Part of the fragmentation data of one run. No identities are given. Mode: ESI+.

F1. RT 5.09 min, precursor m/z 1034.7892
• 1034.7887 0.575
• 895.2279 0.039
• 698.5240 0.106
• 697.5231 1.000
• 644.2982 0.104
• 643.2900 0.082
• 638.4549 0.153
• 514.4552 0.045
• 414.2682 0.067
• 413.2676 0.089

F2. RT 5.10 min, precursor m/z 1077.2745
• 1077.2889 0.610
• 1036.3760 0.405
• 1017.4795 0.236
• 1017.3557 0.101
• 1016.7053 0.152
• 1015.4905 0.118
• 896.2486 0.079
• 698.5333 0.195
• 697.5599 0.137
• 697.5240 1.000

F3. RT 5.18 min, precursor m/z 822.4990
• 805.5309 0.031
• 804.5533 1.000
• 787.5032 0.039
• 778.5063 0.053
• 763.4869 0.053
• 724.5406 0.132
• 723.5323 0.030
• 665.4663 0.049
• 496.3371 0.112
• 184.0728 0.423

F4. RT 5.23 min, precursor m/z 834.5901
• 816.5847 0.736
• 816.5541 0.263
• 776.5693 0.953
• 776.5159 0.317
• 775.4716 0.330
• 771.5216 0.266
• 723.5330 0.550
• 510.4814 0.271
• 492.4768 1.000
• 184.0705 0.390

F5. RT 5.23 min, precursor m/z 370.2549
• 370.2552 1.000
• 361.2520 0.250
• 353.3352 0.169
• 340.7196 0.045
• 262.2513 0.109
• 227.1262 0.036
• 222.0179 0.081
• 162.9476 0.228
• 118.9199 0.039
• 101.1108 0.031

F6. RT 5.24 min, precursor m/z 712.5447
• 712.5403 0.475
• 702.5552 0.186
• 701.5541 1.000
• 665.4744 0.036
• 664.4650 0.304
• 541.4726 0.045
• 540.4685 0.219
• 184.0724 0.354

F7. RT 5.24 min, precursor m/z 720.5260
• 720.5322 1.000
• 690.9912 0.061
• 680.4322 0.033
• 621.3456 0.046
• 519.4927 0.014
• 518.4924 0.053
• 500.4806 0.063
• 461.7928 0.023
• 280.2699 0.010
• 184.0719 0.060

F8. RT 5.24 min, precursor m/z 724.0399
• 724.0377 0.100
• 665.4688 1.000
• 664.4641 0.461
• 541.4755 0.640
• 540.4733 0.209

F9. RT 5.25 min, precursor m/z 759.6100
• 759.6093 0.220
• 701.5573 1.000
• 184.0729 0.225

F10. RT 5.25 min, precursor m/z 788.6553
• 701.5537 1.000
• 184.0732 0.180

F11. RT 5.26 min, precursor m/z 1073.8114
• 1073.8096 0.747
• 724.5375 0.125
• 723.5378 1.000
• 664.4659 0.137
• 540.4808 0.040

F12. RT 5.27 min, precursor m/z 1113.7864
• 1113.8013 1.000
• 1096.6848 0.054
• 1096.6597 0.056
• 1082.7992 0.066
• 1078.6302 0.041
• 724.5494 0.194
• 724.5003 0.053
• 723.5347 0.636
• 664.4576 0.076
• 592.5232 0.044

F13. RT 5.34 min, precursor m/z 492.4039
• 492.4006 0.613
• 475.2996 0.104
• 419.2372 0.037
• 363.1689 0.093
• 102.1290 1.000
• 101.1138 0.032
• 60.0846 0.031

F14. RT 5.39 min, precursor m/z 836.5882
• 836.5818 0.454
• 778.5345 1.000
• 576.5052 0.053
• 429.3721 0.038
• 184.0726 0.102

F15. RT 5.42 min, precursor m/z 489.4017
• 472.3379 1.000
• 406.2069 0.618
• 377.1260 0.596
• 359.2075 0.582
• 317.1030 0.683
• 99.0924 0.458
• 59.0631 0.236

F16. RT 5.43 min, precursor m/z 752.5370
• 711.5235 0.046
• 693.4407 1.000
• 653.4678 0.039
• 569.4485 0.823
• 547.4711 0.177
• 184.0715 0.044
• 146.9816 0.090

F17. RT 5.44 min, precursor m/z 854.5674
• 854.5615 1.000
• 591.3892 0.032
• 447.3489 0.054
• 429.3691 0.232
• 408.3094 0.031
• 391.2833 0.621
• 279.1572 0.048
• 184.0725 0.103
• 167.0336 0.040
• 149.0236 0.112

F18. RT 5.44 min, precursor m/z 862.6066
• 862.6027 0.324
• 804.5499 1.000
• 777.5094 0.067
• 775.5684 0.055
• 415.2704 0.043
• 414.2687 0.054
• 184.0732 0.096

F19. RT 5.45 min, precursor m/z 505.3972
• 505.4005 1.000
• 470.3687 0.088
• 447.3813 0.067
• 445.3670 0.029
• 165.0887 0.029
• 59.0632 0.776

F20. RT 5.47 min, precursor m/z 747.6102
• 747.5994 1.000
• 743.5566 0.013
• 742.5547 0.019
• 741.5702 0.020
• 729.5957 0.024
• 689.5591 0.283
• 558.4746 0.011
• 184.0725 0.331

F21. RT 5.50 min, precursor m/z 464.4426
• 464.4429 0.032
• 447.3468 0.174
• 429.3722 1.000
• 165.0910 0.103
• 149.0237 0.041
• 74.0985 0.067

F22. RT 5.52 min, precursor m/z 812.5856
• 754.5340 1.000
• 752.5204 0.108
• 184.0735 0.132

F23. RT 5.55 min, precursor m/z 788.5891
• 730.5330 1.000
• 599.5021 0.039
• 184.0730 0.167

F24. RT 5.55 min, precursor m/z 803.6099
• 786.5284 0.184
• 744.4592 0.342
• 743.4598 0.036
• 620.4705 0.268
• 619.4672 0.047
• 413.2650 1.000
• 221.1801 0.100
• 220.1767 0.427
• 219.1736 0.516
• 184.0730 0.286

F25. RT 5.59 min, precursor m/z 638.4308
• 638.4312 1.000
• 621.3083 0.441
• 565.2472 0.068
• 509.1832 0.087
• 453.1212 0.023
• 335.1770 0.017
• 279.1141 0.016
• 88.1132 0.288

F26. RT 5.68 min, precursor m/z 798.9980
• 799.0007 0.182
• 781.5767 0.135
• 739.4622 0.132
• 392.3015 0.128
• 391.2824 1.000
• 279.1578 0.242
• 184.0713 0.403
• 167.0385 0.125
• 149.0181 0.325
• 124.9993 0.054

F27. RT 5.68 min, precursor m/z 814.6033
• 756.5506 1.000
• 755.4563 0.138
• 631.4669 0.117
• 184.0727 0.131

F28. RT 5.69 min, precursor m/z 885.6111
• 854.5138 0.050
• 823.5303 0.049
• 803.5361 1.000
• 783.5646 0.066
• 780.5314 0.042
• 744.4557 0.172
• 649.5179 0.046
• 620.4824 0.082
• 620.4586 0.070
• 619.4737 0.042

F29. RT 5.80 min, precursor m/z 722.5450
• 722.5483 1.000
• 693.5086 0.022
• 693.0129 0.048
• 682.4497 0.023
• 581.4884 0.017
• 521.5119 0.014
• 520.5087 0.065
• 502.4971 0.060
• 462.7964 0.014
• 184.0723 0.030

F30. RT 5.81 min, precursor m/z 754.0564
• 754.0535 0.182
• 745.4689 0.112
• 726.5571 0.204
• 725.5531 1.000
• 707.5427 0.125
• 704.5715 0.163
• 703.5711 0.710
• 666.4802 0.230
• 542.4887 0.123
• 184.0729 0.525

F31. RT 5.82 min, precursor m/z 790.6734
• 783.5716 0.103
• 782.5650 1.000
• 781.5590 0.109
• 780.5473 0.089
• 757.5513 0.033
• 731.4557 0.066
• 703.5709 0.513
• 607.4689 0.067
• 184.0728 0.494

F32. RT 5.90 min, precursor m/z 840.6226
• 782.5660 1.000
• 184.0732 0.124

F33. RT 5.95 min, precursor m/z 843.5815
• 826.5245 0.054
• 826.4924 0.124
• 785.5784 1.000
• 784.5757 0.173
• 784.5360 0.064
• 756.5490 0.746
• 755.5358 0.178
• 754.5318 0.110
• 609.5182 0.220
• 184.0726 0.265

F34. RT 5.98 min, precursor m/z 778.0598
• 778.0546 0.077
• 733.5626 0.099
• 732.5521 1.000
• 727.5682 0.080
• 719.4636 0.049
• 184.0727 0.359

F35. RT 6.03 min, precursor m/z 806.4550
• 803.9944 0.297
• 550.3288 0.038
• 496.3394 0.081
• 185.1686 0.061
• 185.0644 0.084
• 184.9655 0.049
• 184.8587 0.086
• 184.0730 1.000
• 125.0003 0.117
• 86.0982 0.052

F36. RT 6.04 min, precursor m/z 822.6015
• 822.5980 1.000
• 764.5543 0.111
• 735.5544 0.006
• 184.0728 0.141

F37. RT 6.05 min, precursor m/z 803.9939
• 784.5740 0.450
• 783.5693 1.000
• 782.5659 0.695
• 745.4785 0.112
• 621.4823 0.094
• 185.0750 0.083
• 184.0733 0.616

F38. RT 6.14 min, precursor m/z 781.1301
• 761.5747 0.361
• 760.5693 0.591
• 759.5706 0.445
• 758.5654 1.000
• 722.4795 0.781
• 721.4767 0.278
• 598.4869 0.488
• 597.4856 0.301
• 576.5090 0.119
• 184.0730 0.816

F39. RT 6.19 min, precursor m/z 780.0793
• 760.5706 0.545
• 759.5699 1.000
• 758.5658 0.744
• 721.4756 0.991
• 597.4826 0.771
• 575.5005 0.175
• 185.0758 0.061
• 184.0727 0.529
• 146.9810 0.079

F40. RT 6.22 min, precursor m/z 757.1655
• 576.5098 0.196
• 186.0779 0.061
• 185.0749 0.273
• 184.0725 1.000
• 182.0593 0.045

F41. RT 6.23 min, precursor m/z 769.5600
• 759.5683 0.167
• 758.5654 1.000
• 721.4738 0.127
• 597.4832 0.097
• 575.5035 0.031
• 185.0754 0.094
• 184.0727 0.627

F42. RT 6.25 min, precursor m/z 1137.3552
• 1137.3503 0.149
• 808.5632 0.069
• 785.6060 0.068
• 784.5831 0.237
• 759.5732 0.166
• 758.5991 0.050
• 758.5593 1.000
• 746.5607 0.192
• 731.5685 0.049
• 184.0734 0.074

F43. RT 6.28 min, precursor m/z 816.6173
• 808.5798 0.148
• 784.5786 0.032
• 758.5671 1.000
• 631.5571 0.098
• 184.0729 0.555

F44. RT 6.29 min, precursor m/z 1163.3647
• 785.5839 0.156
• 784.5811 1.000
• 759.5826 0.036
• 758.5668 0.446
• 184.0727 0.083

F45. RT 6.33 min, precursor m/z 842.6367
• 842.6279 0.305
• 784.5811 1.000
• 184.0728 0.113

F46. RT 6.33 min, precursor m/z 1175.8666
• 809.5842 0.040
• 808.5815 0.059
• 806.5641 0.057
• 786.5872 0.053
• 785.5873 0.398
• 784.5793 1.000
• 783.5688 0.052
• 782.5638 0.088
• 758.5629 0.039
• 184.0719 0.056

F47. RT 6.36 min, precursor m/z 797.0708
• 797.0748 0.046
• 792.5896 0.128
• 787.5916 0.045
• 786.5878 0.136
• 785.5872 0.207
• 784.5843 0.258
• 185.0769 0.083
• 184.0734 1.000

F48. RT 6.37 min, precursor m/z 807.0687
• 807.0627 0.219
• 787.5965 0.143
• 786.5905 0.246
• 785.5864 0.238
• 784.5808 0.456
• 748.4952 0.947
• 747.4929 0.593
• 624.5040 0.683
• 623.4990 0.591
• 184.0733 1.000

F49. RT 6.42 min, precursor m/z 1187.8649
• 809.5842 0.392
• 808.5806 0.573
• 806.5512 0.162
• 792.5880 0.094
• 785.5812 0.071
• 784.5800 0.253
• 767.5723 0.597
• 766.5696 1.000
• 758.5676 0.081
• 184.0750 0.167

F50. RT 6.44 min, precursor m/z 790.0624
• 790.0673 0.154
• 766.5723 0.183
• 732.6083 0.073
• 731.6045 0.092
• 731.4868 0.216
• 730.4753 0.132
• 649.5190 0.161
• 606.4869 0.043
• 605.5464 1.000
• 184.0737 0.322

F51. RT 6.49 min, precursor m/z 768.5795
• 768.5842 1.000
• 766.1317 0.025
• 751.5458 0.054
• 579.5312 0.646
• 184.0723 0.242

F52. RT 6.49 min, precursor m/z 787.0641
• 784.5801 0.343
• 772.5858 0.228
• 772.5481 0.059
• 768.5885 0.112
• 742.5807 0.053
• 734.5709 0.086
• 734.5499 0.077
• 186.0769 0.138
• 185.0761 0.292
• 184.0726 1.000

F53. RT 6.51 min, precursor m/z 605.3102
• 605.3116 1.000
• 575.3031 0.346
• 441.2949 0.011
• 429.3741 0.034
• 347.1717 0.028
• 286.2433 0.013
• 117.0097 0.062

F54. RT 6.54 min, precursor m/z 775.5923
• 769.5887 0.170
• 768.5864 1.000
• 761.5889 0.218
• 760.5830 0.823
• 634.5277 0.430
• 391.2797 0.330
• 390.2769 0.380
• 386.2753 0.808
• 385.2720 0.622
• 184.0728 0.523

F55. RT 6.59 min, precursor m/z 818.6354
• 760.5817 1.000
• 184.0731 0.501

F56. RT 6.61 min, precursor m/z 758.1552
• 740.6147 0.032
• 185.0763 0.107
• 184.0734 1.000

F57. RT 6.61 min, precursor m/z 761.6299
• 759.1562 0.190
• 497.3415 0.042
• 185.0746 0.395
• 184.9614 0.058
• 184.8568 0.049
• 184.0722 1.000
• 124.9999 0.106
• 86.0982 0.046

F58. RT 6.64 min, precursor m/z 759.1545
• 186.0764 0.051
• 185.0765 0.227
• 184.0727 1.000

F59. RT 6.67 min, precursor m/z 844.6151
• 844.6259 0.648
• 837.6091 0.072
• 836.6027 0.169
• 835.5994 0.175
• 834.5965 0.077
• 786.5971 1.000
• 184.0728 0.193

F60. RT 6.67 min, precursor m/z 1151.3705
• 1151.3781 0.470
• 808.5942 0.591
• 786.6016 1.000
• 782.5817 0.263
• 782.5510 0.429
• 761.5839 0.342
• 760.5743 0.922
• 756.6167 0.354
• 755.5887 0.259
• 184.0723 0.359

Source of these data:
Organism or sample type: Homo sapiens
Study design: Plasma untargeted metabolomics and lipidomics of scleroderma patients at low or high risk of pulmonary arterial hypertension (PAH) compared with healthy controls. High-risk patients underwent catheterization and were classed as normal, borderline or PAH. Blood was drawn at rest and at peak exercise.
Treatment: rest
Material: plasma
Method: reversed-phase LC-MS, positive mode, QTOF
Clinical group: scleroderma, low risk of PAH
Title: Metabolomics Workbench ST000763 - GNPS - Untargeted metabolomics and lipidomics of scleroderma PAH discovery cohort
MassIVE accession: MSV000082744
